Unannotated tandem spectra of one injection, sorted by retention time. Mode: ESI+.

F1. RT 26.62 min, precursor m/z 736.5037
309.2801, 0.065
310.2834, 0.015
736.5035, 1.000

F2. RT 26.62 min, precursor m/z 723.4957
70.0654, 0.024
115.0864, 0.015
283.2648, 0.025
284.2659, 0.009
309.2799, 0.018
721.5374, 0.009
721.6411, 0.024
723.4949, 1.000

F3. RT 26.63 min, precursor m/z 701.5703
137.0685, 0.012
226.9521, 0.024
631.4683, 0.041
632.4734, 0.027
699.5671, 0.029
701.5698, 1.000

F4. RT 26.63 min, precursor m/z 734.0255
67.0540, 0.026
69.0698, 0.041
81.0696, 0.032
83.0850, 0.042
95.0859, 0.028
97.1013, 0.026
271.1523, 0.024
309.2796, 1.000
310.2830, 0.224
311.2867, 0.025
393.2098, 0.026
731.4817, 0.039
731.9844, 0.035
732.4808, 0.027
734.0275, 0.059

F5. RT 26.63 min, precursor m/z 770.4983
736.5024, 1.000
737.0043, 0.780
737.5060, 0.380
738.0078, 0.144
738.5077, 0.036

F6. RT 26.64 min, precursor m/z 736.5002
309.2795, 0.063
310.2831, 0.018
736.5032, 1.000

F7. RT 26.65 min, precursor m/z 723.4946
70.0655, 0.009
115.0867, 0.011
283.2639, 0.023
309.2794, 0.020
721.5086, 0.009
721.5449, 0.011
721.6398, 0.019
723.4950, 1.000

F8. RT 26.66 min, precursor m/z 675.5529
70.0655, 0.151
115.0868, 0.109
265.9638, 0.046
377.3177, 0.069
395.3284, 0.060
675.5536, 1.000

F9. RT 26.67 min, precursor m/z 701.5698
137.0691, 0.008
226.9522, 0.006
631.4684, 0.013
632.4712, 0.012
699.5641, 0.011
701.5700, 1.000

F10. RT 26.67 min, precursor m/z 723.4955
70.0649, 0.015
115.0870, 0.010
283.2644, 0.024
309.2801, 0.020
721.5461, 0.009
721.6392, 0.016
723.4954, 1.000

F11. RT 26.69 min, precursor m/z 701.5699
137.0687, 0.005
226.9521, 0.005
631.4670, 0.005
632.4702, 0.005
699.5660, 0.010
701.5701, 1.000

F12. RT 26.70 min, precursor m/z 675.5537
70.0651, 0.067
115.0865, 0.083
265.9621, 0.022
377.3179, 0.081
395.3266, 0.049
675.5538, 1.000

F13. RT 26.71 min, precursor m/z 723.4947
70.0658, 0.012
283.2634, 0.026
309.2793, 0.020
721.5466, 0.009
721.6389, 0.023
723.4950, 1.000

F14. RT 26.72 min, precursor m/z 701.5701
137.0688, 0.005
226.9510, 0.006
699.5674, 0.009
701.5698, 1.000

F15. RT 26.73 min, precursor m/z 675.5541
70.0649, 0.062
115.0869, 0.066
226.9519, 0.021
265.9630, 0.028
377.3170, 0.068
395.3258, 0.043
675.5536, 1.000

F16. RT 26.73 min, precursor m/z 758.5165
70.0656, 0.044
96.0811, 0.044
309.2799, 0.053
703.5995, 0.070
723.4949, 0.148
723.9973, 0.118
724.4950, 0.054
758.5164, 1.000

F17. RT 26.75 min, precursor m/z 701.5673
137.0688, 0.005
226.9528, 0.009
699.5665, 0.009
701.5696, 1.000

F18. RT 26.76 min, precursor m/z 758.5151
309.2798, 0.032
310.2833, 0.014
703.5953, 0.035
723.4937, 0.031
723.9961, 0.037
758.5161, 1.000

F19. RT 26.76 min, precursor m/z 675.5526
70.0651, 0.134
115.0871, 0.130
226.9509, 0.037
265.9632, 0.062
377.3171, 0.088
395.3279, 0.064
675.5539, 1.000

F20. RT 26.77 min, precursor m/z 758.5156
96.0806, 0.012
309.2798, 0.048
310.2812, 0.013
703.5966, 0.020
723.4933, 0.016
723.9961, 0.010
724.4984, 0.011
758.5159, 1.000

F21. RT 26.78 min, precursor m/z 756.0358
309.2793, 1.000
310.2827, 0.182
723.4931, 0.148

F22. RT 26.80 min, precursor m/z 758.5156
96.0814, 0.006
271.1515, 0.005
309.2799, 0.048
310.2832, 0.016
703.5978, 0.012
756.0385, 0.005
758.5161, 1.000

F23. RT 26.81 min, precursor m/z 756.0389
69.0701, 0.062
81.0698, 0.064
309.2794, 1.000
310.2829, 0.237
756.0379, 0.119

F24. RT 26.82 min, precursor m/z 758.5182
309.2802, 0.053
310.2837, 0.017
703.5988, 0.006
758.5170, 1.000

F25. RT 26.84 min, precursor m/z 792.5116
758.5168, 1.000
759.0184, 0.916
759.5212, 0.401
760.0212, 0.126
760.5250, 0.043

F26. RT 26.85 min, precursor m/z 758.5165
309.2800, 0.064
310.2829, 0.021
758.5167, 1.000

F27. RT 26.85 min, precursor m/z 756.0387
67.0540, 0.030
69.0699, 0.037
81.0702, 0.027
83.0856, 0.041
271.1518, 0.028
309.2797, 1.000
310.2827, 0.233
311.2858, 0.028
393.2108, 0.028
756.0391, 0.108

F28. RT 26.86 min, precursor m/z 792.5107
758.5164, 1.000
759.0175, 0.939
759.5188, 0.367
760.0225, 0.158
760.5225, 0.036

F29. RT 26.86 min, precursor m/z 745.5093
283.2644, 0.029
743.6217, 0.028
745.5087, 1.000

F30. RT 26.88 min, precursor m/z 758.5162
309.2802, 0.071
310.2838, 0.017
758.5170, 1.000

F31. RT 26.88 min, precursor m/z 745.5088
309.2779, 0.022
743.6221, 0.036
745.5095, 1.000

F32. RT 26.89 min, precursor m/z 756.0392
69.0697, 0.038
81.0700, 0.044
83.0858, 0.026
95.0859, 0.042
271.1542, 0.031
309.2800, 1.000
310.2833, 0.189
311.2871, 0.025
353.3069, 0.032
753.4987, 0.034
754.0004, 0.035
754.5007, 0.022
756.0391, 0.088

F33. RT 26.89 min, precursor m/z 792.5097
758.5176, 1.000
759.0188, 0.878
759.5210, 0.437
760.0208, 0.141
760.5258, 0.040

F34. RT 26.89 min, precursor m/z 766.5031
309.2799, 0.032
764.5923, 0.030
766.5037, 1.000

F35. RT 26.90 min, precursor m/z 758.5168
271.1525, 0.005
309.2802, 0.067
310.2835, 0.019
758.5173, 1.000

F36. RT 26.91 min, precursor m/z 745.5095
283.2645, 0.028
309.2796, 0.025
743.6240, 0.014
745.5084, 1.000

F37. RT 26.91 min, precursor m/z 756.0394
67.0546, 0.034
69.0698, 0.029
81.0697, 0.045
83.0861, 0.035
93.0695, 0.025
95.0858, 0.035
97.1015, 0.029
109.1014, 0.027
271.1532, 0.026
309.2802, 1.000
310.2832, 0.238
311.2852, 0.022
353.3077, 0.027
753.4974, 0.028
753.9985, 0.025
754.4962, 0.031
756.0383, 0.060

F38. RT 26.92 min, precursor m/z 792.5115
758.5164, 1.000
759.0182, 0.972
759.5195, 0.407
760.0215, 0.146
760.5223, 0.041

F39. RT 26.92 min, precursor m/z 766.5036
309.2786, 0.032
764.5955, 0.037
766.5034, 1.000

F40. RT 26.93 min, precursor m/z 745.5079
283.2646, 0.029
309.2802, 0.025
743.6279, 0.010
745.5091, 1.000

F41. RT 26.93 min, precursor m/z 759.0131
309.2798, 0.033
310.2834, 0.015
703.5999, 0.008
759.0174, 1.000

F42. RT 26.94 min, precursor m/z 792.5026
758.5168, 1.000
759.0182, 0.879
759.5203, 0.449
760.0208, 0.133
760.5192, 0.036

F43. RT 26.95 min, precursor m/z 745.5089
283.2638, 0.023
309.2799, 0.022
743.6218, 0.010
745.5081, 1.000

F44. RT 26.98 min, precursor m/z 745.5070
283.2643, 0.030
309.2794, 0.018
743.6260, 0.015
745.5082, 1.000

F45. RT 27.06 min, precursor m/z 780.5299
265.9627, 0.038
309.2802, 0.048
745.5088, 0.067
780.5282, 1.000

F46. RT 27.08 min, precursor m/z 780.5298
265.9624, 0.019
309.2794, 0.045
780.5300, 1.000

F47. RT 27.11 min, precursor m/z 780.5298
309.2802, 0.049
310.2840, 0.012
778.5568, 0.010
780.5305, 1.000

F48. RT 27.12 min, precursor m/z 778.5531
309.2797, 1.000
310.2842, 0.264
718.6174, 0.185
776.6576, 0.209
778.5510, 0.126

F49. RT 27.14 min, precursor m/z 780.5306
309.2797, 0.044
310.2825, 0.011
778.0521, 0.006
778.5560, 0.007
780.5302, 1.000

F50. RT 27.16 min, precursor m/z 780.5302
69.0697, 0.005
309.2805, 0.049
310.2847, 0.017
778.5567, 0.005
780.5299, 1.000

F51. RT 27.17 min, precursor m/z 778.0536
70.0655, 0.083
309.2802, 1.000
310.2826, 0.180
717.6161, 0.166
718.6187, 0.096
775.6555, 0.119
778.0524, 0.130

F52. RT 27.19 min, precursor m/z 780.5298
309.2802, 0.059
310.2824, 0.014
778.0557, 0.008
778.5581, 0.005
780.5298, 1.000

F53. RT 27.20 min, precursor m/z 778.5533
95.0865, 0.051
309.2804, 1.000
310.2827, 0.173
718.6194, 0.051
776.6619, 0.072

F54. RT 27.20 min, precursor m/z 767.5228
309.2812, 0.046
767.5222, 1.000

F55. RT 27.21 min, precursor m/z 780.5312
309.2805, 0.058
310.2845, 0.015
778.5660, 0.008
780.5310, 1.000

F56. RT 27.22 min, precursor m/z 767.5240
226.9518, 0.029
283.2645, 0.035
309.2802, 0.035
767.5223, 1.000

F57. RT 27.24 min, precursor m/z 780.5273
309.2797, 0.053
310.2832, 0.017
778.5754, 0.015
780.5302, 1.000

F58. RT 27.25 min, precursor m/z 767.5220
309.2774, 0.025
765.6044, 0.019
767.5211, 1.000

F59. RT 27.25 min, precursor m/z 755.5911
755.5915, 1.000

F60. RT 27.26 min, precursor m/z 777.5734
70.0650, 0.084
309.2791, 1.000
310.2824, 0.233
717.6143, 0.193
718.6160, 0.094
775.5065, 0.080
775.6596, 0.077
776.0099, 0.070
777.5723, 0.691

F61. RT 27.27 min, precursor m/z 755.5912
459.3202, 0.034
755.5912, 1.000

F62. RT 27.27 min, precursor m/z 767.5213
283.2641, 0.033
309.2790, 0.024
767.5217, 1.000

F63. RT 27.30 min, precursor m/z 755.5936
754.5153, 0.049
755.0178, 0.046
755.5186, 0.027
755.5924, 1.000

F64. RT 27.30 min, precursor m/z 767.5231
283.2645, 0.018
767.5233, 1.000

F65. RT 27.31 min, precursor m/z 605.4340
90.9773, 0.060
226.9533, 0.054
265.9630, 0.124
605.4322, 1.000

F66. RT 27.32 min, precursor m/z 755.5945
459.3185, 0.032
755.5916, 1.000

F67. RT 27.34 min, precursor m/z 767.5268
283.2645, 0.024
765.6059, 0.025
767.5215, 1.000

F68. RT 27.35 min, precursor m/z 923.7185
296.1658, 0.048
923.7175, 1.000

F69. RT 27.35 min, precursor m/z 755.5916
90.9770, 0.074
226.9522, 0.060
265.9643, 0.044
755.5925, 1.000

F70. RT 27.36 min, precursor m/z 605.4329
85.9978, 0.014
90.9771, 0.016
129.9880, 0.021
226.9534, 0.026
265.9633, 0.071
605.4330, 1.000

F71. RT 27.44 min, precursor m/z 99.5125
55.9342, 0.099
57.9347, 0.157
59.9301, 0.124
72.9371, 0.595
74.9373, 0.061
77.9987, 0.475
78.9989, 0.131
79.9966, 0.066
81.9375, 0.246
82.9961, 0.095
83.9967, 0.075
87.0040, 1.000
88.0045, 0.337
89.0015, 0.147
90.9480, 0.076
96.0097, 0.276
97.0099, 0.369
98.0071, 0.131

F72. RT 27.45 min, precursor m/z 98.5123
55.9340, 0.074
57.9346, 0.067
68.9938, 0.034
72.9370, 0.325
77.9987, 0.351
78.9985, 0.097
81.9372, 0.147
82.9966, 0.113
86.0060, 0.026
87.0039, 1.000
88.0042, 0.188
89.0025, 0.064
96.0094, 0.155
97.0096, 0.136

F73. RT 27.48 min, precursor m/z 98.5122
55.9343, 0.050
57.9349, 0.038
68.9937, 0.049
72.9372, 0.302
77.9988, 0.393
78.9991, 0.060
81.9377, 0.119
82.9968, 0.155
83.9965, 0.026
86.0065, 0.041
87.0040, 1.000
88.0043, 0.123
89.0022, 0.023
90.9480, 0.023
96.0095, 0.187
97.0099, 0.077

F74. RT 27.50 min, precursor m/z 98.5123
55.9343, 0.045
68.9933, 0.038
72.9371, 0.285
77.0015, 0.024
77.9988, 0.405
78.9985, 0.037
81.9375, 0.118
82.9965, 0.185
83.9967, 0.022
86.0070, 0.050
87.0041, 1.000
88.0043, 0.097
89.0019, 0.036
90.9479, 0.023
96.0096, 0.181
96.9995, 0.024
97.0097, 0.075

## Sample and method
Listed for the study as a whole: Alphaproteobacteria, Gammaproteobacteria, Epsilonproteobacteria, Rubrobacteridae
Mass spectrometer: maXis
Run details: method: C18 reversed phase, positive ESI, maXis QToF; extract: acetone extract of biomass; material: bacterial cells
Data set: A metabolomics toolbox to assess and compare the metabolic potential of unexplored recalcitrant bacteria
